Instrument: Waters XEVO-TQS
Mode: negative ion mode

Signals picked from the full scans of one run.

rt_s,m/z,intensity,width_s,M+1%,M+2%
536,325.911,4.4e7,47,-,-
536,325.847,4.3e7,47,-,-
536,326.423,4.3e7,45,-,-
536,325.783,4.3e7,45,-,-
536,62.211,4.2e7,49,-,-
536,312.337,3.9e7,47,-,-
536,312.209,3.9e7,47,-,-
536,312.017,3.9e7,45,-,-
536,312.273,3.9e7,47,-,-
536,338.653,3.8e7,49,-,-
536,312.401,3.7e7,47,-,-
536,311.697,3.6e7,49,-,-
536,326.487,3.6e7,45,-,-
536,296.649,3.6e7,51,-,-
536,311.761,3.4e7,45,-,-
536,311.953,3.4e7,51,-,-
536,311.889,3.3e7,49,-,-
536,311.825,3.2e7,47,-,-
536,339.677,2.9e7,49,-,-
536,340.189,2.9e7,47,-,-
536,312.465,2.8e7,53,-,-
536,326.551,2.8e7,47,-,-
536,340.061,2.7e7,43,-,-
536,340.446,2.7e7,47,-,-
536,340.254,2.7e7,47,-,-
536,340.126,2.7e7,47,-,-
536,340.382,2.6e7,47,-,-
536,340.318,2.6e7,49,-,-
536,312.529,2.6e7,55,-,-
536,297.546,2.5e7,51,-,-
536,339.997,2.5e7,49,-,-
536,339.741,2.4e7,49,-,-
536,324.566,2.4e7,51,-,-
536,339.933,2.3e7,49,-,-
536,340.510,2.2e7,49,-,-
536,339.805,2.2e7,49,-,-
536,326.615,1.9e7,49,-,-
536,313.233,1.9e7,51,-,-
536,450.379,1.8e7,43,-,-
536,450.571,1.8e7,49,-,-
536,340.574,1.8e7,47,-,-
536,247.985,1.8e7,84,-,-
538,325.015,1.3e8,53,-,-
538,324.951,1.3e8,53,-,-
538,325.463,1.3e8,49,-,-
538,325.335,1.3e8,53,-,-
538,311.120,1.3e8,51,-,-
538,339.421,9.8e7,47,-,-
538,338.781,7.6e7,49,-,-
538,338.717,5.7e7,47,-,-
538,339.613,4.8e7,45,-,-
538,490.778,4.5e7,47,-,-
538,212.511,4.2e7,71,-,-
538,61.699,3.7e7,49,-,-
538,297.482,3.5e7,51,-,-
538,61.571,3.3e7,49,-,-
538,212.447,3.0e7,69,-,-
538,213.343,2.9e7,71,-,-
538,163.075,2.1e7,77,-,-
538,162.755,2.0e7,77,-,-
538,339.869,2.0e7,47,-,-
538,163.011,2.0e7,73,-,-
538,224.741,1.9e7,51,-,-
538,326.936,1.8e7,51,-,-
540,212.703,5.9e7,71,-,-
540,61.955,5.0e7,51,-,-
540,212.575,4.7e7,71,-,-
540,213.279,4.5e7,69,-,-
540,62.147,4.2e7,49,-,-
540,61.635,3.6e7,51,-,-
540,62.275,2.5e7,49,-,-
540,169.863,2.4e7,67,-,-
540,162.563,2.0e7,84,-,-
540,162.691,2.0e7,69,-,-
540,162.819,1.9e7,69,-,-
540,162.947,1.8e7,73,-,-
540,247.857,1.8e7,86,-,-
542,169.415,1.3e8,69,-,-
542,213.023,6.9e7,71,-,-
542,212.831,6.7e7,73,-,-
542,212.959,6.7e7,71,-,-
542,213.087,6.3e7,71,-,-
542,213.215,5.7e7,69,-,-
542,62.019,4.8e7,51,-,-
542,61.763,4.4e7,49,-,-
542,169.991,2.5e7,65,-,-
542,169.671,2.3e7,65,-,-
544,325.271,1.3e8,55,-,-
544,168.390,1.0e8,69,-,-
544,61.891,4.5e7,51,-,-
544,61.827,4.3e7,49,-,-
544,61.507,2.6e7,49,-,-
544,169.735,2.5e7,59,-,-
544,169.799,2.4e7,65,-,-
544,162.627,1.9e7,69,-,-
547,491.227,1.2e8,45,-,-
547,699.231,2.5e7,16,-,-
547,699.295,2.4e7,18,-,-
547,699.423,2.3e7,16,-,-
547,699.487,2.3e7,14,-,-
